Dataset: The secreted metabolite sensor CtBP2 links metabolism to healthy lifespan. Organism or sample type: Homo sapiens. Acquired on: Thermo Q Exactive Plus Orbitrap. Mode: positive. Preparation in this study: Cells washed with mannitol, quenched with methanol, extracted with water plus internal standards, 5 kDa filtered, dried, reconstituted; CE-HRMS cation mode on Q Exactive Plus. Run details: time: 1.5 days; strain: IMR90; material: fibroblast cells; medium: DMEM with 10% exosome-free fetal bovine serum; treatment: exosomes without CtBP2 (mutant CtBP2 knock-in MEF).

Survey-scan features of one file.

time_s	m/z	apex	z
452	378.168	3.1e4	2
452	141.091	1.3e4	-
453	138.581	9.2e4	-
453	115.578	5.3e4	-
453	145.049	4.6e4	-
453	487.178	1.8e4	-
453	113.060	1.2e4	-
454	127.039	3.6e4	1
454	85.028	3.3e4	1
454	112.050	2.3e4	-
454	139.083	2.2e4	-
454	230.211	1.4e4	-
454	92.576	1.4e4	-
454	84.081	1.2e4	-
454	381.200	8.9e4	2
454	233.113	1.2e4	-
455	85.028	8.0e4	1
455	163.060	2.5e4	-
455	97.028	1.8e4	-
455	264.623	1.1e4	-
455	132.077	1.5e5	-
455	377.689	2.3e4	2
455	163.084	2.0e4	2
456	203.102	5.8e4	1
456	254.161	1.4e4	-
456	99.044	1.4e4	-
456	141.091	1.4e4	-
457	76.039	8.4e4	-
457	137.029	2.8e4	1
457	104.107	2.3e4	-
457	147.113	1.9e4	-
457	175.119	1.6e4	-
457	162.112	1.6e4	-
457	207.080	1.2e4	-
457	378.660	3.9e4	2
457	244.154	2.6e4	1
458	230.113	1.5e4	-
458	168.979	6.4e4	-
458	385.668	5.7e4	2
458	241.154	5.3e4	1
458	182.995	1.7e4	-
458	170.980	1.5e4	-
458	113.060	1.3e4	-
458	162.969	1.3e4	-
458	122.974	1.3e4	-
459	69.113	4.2e4	-
459	180.979	1.5e4	-
459	191.102	1.5e5	1
459	193.082	1.4e5	1
459	234.170	1.7e4	-
460	204.098	1.0e5	-
460	218.211	6.2e4	1
460	224.128	2.9e4	1
460	205.073	2.1e4	2
460	217.154	2.8e4	1
460	222.097	1.4e4	-
461	228.232	4.6e4	1
461	504.585	2.9e4	3
461	267.145	1.4e5	1
461	248.149	9.3e4	1
461	509.916	1.6e4	3
461	393.665	1.3e4	-
461	380.657	1.3e4	-
462	258.206	2.8e4	-
462	215.128	1.8e4	-
462	201.112	1.6e4	-
463	318.129	3.2e4	1
463	258.108	1.4e4	-
464	215.139	4.5e4	1
464	192.069	1.3e5	1
464	381.124	5.8e4	1
464	134.045	5.0e4	-
464	240.608	1.8e4	2
464	812.086	1.5e4	-
464	101.060	1.4e4	-
464	191.061	1.4e4	-
465	173.055	1.3e4	-
465	191.062	1.3e4	-
465	395.140	3.7e4	-
465	141.091	1.4e4	-
465	242.284	1.4e4	-
466	218.113	8.7e4	1
466	217.118	6.1e4	1
466	409.156	2.6e4	-
466	826.103	1.9e4	-
466	233.149	2.1e4	1
466	148.060	1.6e4	-
466	240.107	1.4e4	-
466	84.044	1.2e4	-
467	282.119	7.3e4	-
467	187.071	5.8e4	-
467	119.089	4.8e4	-
467	220.093	3.8e4	1
467	88.021	3.1e4	-
467	230.113	2.9e4	1
467	427.148	2.8e4	-
467	285.119	1.3e4	-
468	134.027	5.7e4	-
468	224.071	4.9e4	-
468	224.074	4.5e4	-
468	445.141	1.2e5	1
468	61.028	8.2e4	-
468	207.097	5.2e4	1
468	260.185	5.0e4	1
468	246.108	3.8e4	-
468	115.243	2.8e4	-
468	225.090	2.3e4	-
468	520.311	1.3e4	-
469	306.190	3.0e4	-
469	332.206	1.9e4	-
469	624.033	1.8e4	-
469	320.217	1.7e4	-
469	118.333	1.7e4	-
469	261.030	1.5e4	-
469	288.180	1.2e4	-
469	142.068	1.1e4	-
469	205.118	1.1e5	1
469	115.244	8.8e4	-
469	121.035	8.5e4	-
469	73.065	5.7e4	-
469	508.362	1.9e4	-
469	245.056	1.8e4	-
469	117.840	1.7e4	-
469	178.089	1.6e4	-
469	221.095	1.5e4	-
469	152.969	1.2e4	-
470	257.147	4.5e4	-
470	156.042	3.6e4	-
470	140.068	3.3e4	-
470	739.106	2.5e4	1
470	163.976	1.8e4	-
470	178.963	1.5e4	-
470	236.162	1.4e4	-
470	252.180	1.3e4	-
470	278.159	1.2e4	-
470	132.958	9.6e4	-
470	308.144	3.0e4	-
470	292.175	2.9e4	-
470	322.222	2.7e4	-
470	318.190	2.2e4	-
470	276.180	2.1e4	-
470	191.972	1.3e4	-
470	304.175	1.3e4	-
471	88.039	9.4e4	-
471	223.128	6.0e4	-
471	270.144	4.8e4	-
471	164.984	4.3e4	-
471	220.011	2.2e4	-
471	168.979	1.9e4	-
471	104.963	1.5e4	-
471	164.948	1.4e4	-
471	162.968	1.2e4	-
471	173.055	1.2e4	-
471	218.113	1.3e5	1
471	262.164	1.3e5	1
471	226.576	5.4e4	2
471	296.108	2.4e4	-
471	239.069	2.0e4	-
471	667.086	1.9e4	-
471	446.710	1.8e4	2
471	232.129	1.4e4	-
472	103.628	4.4e4	-
472	108.557	3.9e4	-
472	205.974	3.3e4	-
472	306.154	1.5e4	-
472	265.011	1.4e4	-
472	141.091	1.2e4	-
472	310.185	1.1e4	-
473	107.047	8.0e4	-
473	370.053	2.9e4	-
473	264.144	1.5e4	-
473	128.032	1.1e4	-
473	108.557	4.3e4	-
473	103.628	3.4e4	-
473	294.154	1.9e4	-
473	280.139	1.4e4	-
474	229.154	4.8e4	1
474	157.086	1.2e4	-
474	219.097	9.6e4	-
474	209.092	8.6e4	1
474	314.091	3.9e4	1
474	215.127	1.5e4	-
475	234.108	6.5e4	1
475	659.984	5.8e4	1
475	237.123	4.0e4	-
475	278.612	2.1e4	2
475	137.029	1.4e4	-
476	69.069	1.8e4	-
476	247.165	1.5e4	1
476	136.953	1.2e4	-
477	205.082	1.0e5	1
477	247.103	2.4e4	-
477	230.248	1.8e4	-
477	246.242	1.5e5	1
477	86.096	1.1e5	-
477	244.129	3.6e4	-
478	128.742	1.0e5	-
478	69.070	6.4e4	-
478	272.185	4.6e4	-
478	217.155	3.4e4	-
478	115.075	2.5e4	-
478	84.322	1.2e4	-
478	170.058	1.1e5	-
478	285.178	6.7e4	1
478	128.741	5.6e4	-
478	350.228	4.9e4	-
478	154.084	4.2e4	-
478	132.395	2.3e4	-
478	264.193	2.3e4	-
478	75.031	2.2e4	-
478	131.810	2.2e4	-
478	163.976	2.2e4	-
478	257.089	2.1e4	-
478	237.123	1.6e4	-
479	132.958	1.2e5	-
479	135.594	7.4e4	-
479	753.122	6.4e4	1
479	320.206	3.2e4	-
479	175.119	2.9e4	-
479	249.181	2.2e4	-
479	448.210	2.1e4	-
479	301.152	1.9e4	-
479	147.112	1.9e4	-
479	164.948	1.8e4	-
479	318.190	1.4e4	-
479	61.028	5.9e4	-
479	306.190	3.6e4	-
479	336.237	2.8e4	-
479	346.221	2.2e4	-
480	72.081	2.1e4	-
480	244.110	2.0e4	-
480	104.963	1.6e4	-
480	221.113	4.3e4	-
480	232.129	3.9e4	-
481	90.055	7.7e4	-
481	76.039	4.1e4	-
481	181.987	3.3e4	-
481	119.019	2.0e4	-
481	168.979	1.7e4	-
481	156.077	1.7e4	-
481	137.029	1.7e4	-
481	277.213	1.7e4	-
481	300.216	1.5e4	-
481	258.170	1.0e5	-
481	234.108	6.9e4	1
481	260.124	3.6e4	-
481	659.984	3.1e4	-
482	262.118	1.7e4	-
482	667.085	1.3e4	-
482	286.139	7.0e4	1
482	86.098	2.4e4	-
482	249.155	1.6e4	-
483	135.595	1.0e5	-
483	231.097	7.2e4	-
483	228.097	4.4e4	-
483	246.144	4.3e4	-
483	239.102	2.6e4	-
483	261.180	1.7e4	-
483	69.113	1.7e4	-
483	128.741	1.2e5	-
483	250.103	2.4e4	-
483	131.810	2.4e4	-
483	87.093	2.0e4	-
483	266.196	1.7e4	-
483	129.327	1.3e4	-
483	129.707	1.2e4	-
483	84.322	1.2e4	-
484	170.057	1.0e5	-
484	128.741	9.9e4	-
484	61.028	5.6e4	-
484	133.102	4.3e4	-
484	154.084	4.0e4	-
484	248.087	3.3e4	-
484	75.031	3.2e4	-
484	264.193	3.2e4	-
484	301.152	3.1e4	-
484	132.395	2.6e4	-
484	73.028	1.7e4	-
484	69.070	1.7e4	-
484	102.128	1.6e4	-
484	66.063	1.6e4	-
484	67.567	1.4e4	-
484	96.936	1.2e4	-
484	285.178	7.8e4	-
484	448.210	1.5e4	-
485	128.742	7.6e4	-
485	753.122	3.3e4	-
485	242.562	3.0e4	-
485	332.206	2.3e4	-
485	149.002	1.7e4	-
485	522.378	1.5e4	-
485	263.146	8.5e4	-
485	247.140	4.2e4	-
485	320.206	3.1e4	-
485	234.027	2.4e4	-
485	290.196	1.9e4	-
485	318.190	1.3e4	-
486	667.086	2.9e4	-
486	301.085	2.2e4	-
486	251.106	1.2e4	-
486	248.124	4.5e4	-
486	659.984	4.0e4	1
486	288.216	1.4e4	-
486	141.091	1.4e4	-
487	217.082	4.3e4	1
487	469.177	3.3e4	1
487	290.232	1.5e4	1
487	261.119	4.5e4	1
487	249.155	3.2e4	1
487	167.013	2.9e4	-
487	181.073	2.1e4	2
487	133.073	1.8e4	-
487	276.119	1.8e4	1
487	137.029	1.4e4	-
488	253.118	8.6e4	1
488	69.113	2.1e4	-
488	194.117	1.7e4	-
489	274.176	2.5e4	1
489	249.569	2.1e4	-
489	141.091	1.5e4	-
489	111.011	1.2e4	-
489	249.126	6.7e4	1
489	245.149	1.6e4	1
489	444.742	1.4e4	2
489	157.086	1.2e4	-
490	168.979	2.8e4	-
490	101.060	1.3e4	-
491	132.075	1.9e4	-
491	115.075	1.4e4	-
491	391.283	2.0e4	1
491	205.143	1.3e4	-
492	69.113	3.6e4	-
492	307.149	3.3e4	1
492	248.124	7.0e4	-
492	248.087	3.9e4	1
492	215.128	1.7e4	-
492	218.138	1.2e4	1
493	281.095	2.9e4	-
493	181.987	2.5e4	-
493	134.081	3.9e4	-
493	450.263	3.9e4	2
493	300.191	2.7e4	1
493	261.108	2.2e4	1
493	77.023	1.5e4	-
493	325.136	1.4e4	-
494	302.134	5.3e4	1
494	138.055	4.5e4	-
494	258.144	2.0e4	-
494	136.953	1.3e4	-
494	271.599	1.1e4	-
494	249.108	1.4e5	1
494	233.113	1.4e5	1
494	251.069	1.5e4	-
495	247.128	1.2e5	-
495	262.103	1.1e5	1
495	267.133	9.5e4	-
495	265.154	3.8e4	-
495	280.128	2.7e4	-
495	263.585	1.5e4	-
495	123.089	1.1e5	-
495	84.044	9.1e4	-
495	275.135	7.8e4	-
495	235.092	5.7e4	-
495	119.813	2.6e4	-
495	324.201	2.3e4	-
495	278.159	2.2e4	-
495	240.120	2.1e4	-
495	624.033	2.1e4	-
495	142.047	1.7e4	-
495	412.101	1.7e4	-
496	117.151	1.1e5	-
496	123.090	8.6e4	-
496	294.154	3.0e4	-
496	120.319	2.5e4	-
496	425.096	2.5e4	-
496	741.085	2.0e4	-
496	381.160	1.7e4	-
496	334.185	1.6e4	-
496	450.342	1.5e4	-
496	116.034	1.3e5	-
496	87.080	5.3e4	-
496	308.170	5.0e4	-
496	320.170	2.7e4	-
496	254.159	2.0e4	-
496	103.075	1.8e4	-
496	96.936	1.5e4	-
497	117.152	8.8e4	-
497	754.080	6.3e4	1
497	219.990	1.8e4	-
497	67.567	1.7e4	-
497	88.039	1.7e4	-
497	134.057	8.5e4	-
497	120.023	4.9e4	-
497	510.342	2.2e4	-
497	129.664	2.1e4	-
497	136.592	1.9e4	-
497	290.159	1.6e4	-
497	90.091	1.6e4	-
498	522.290	1.3e4	-
498	263.142	1.3e4	-
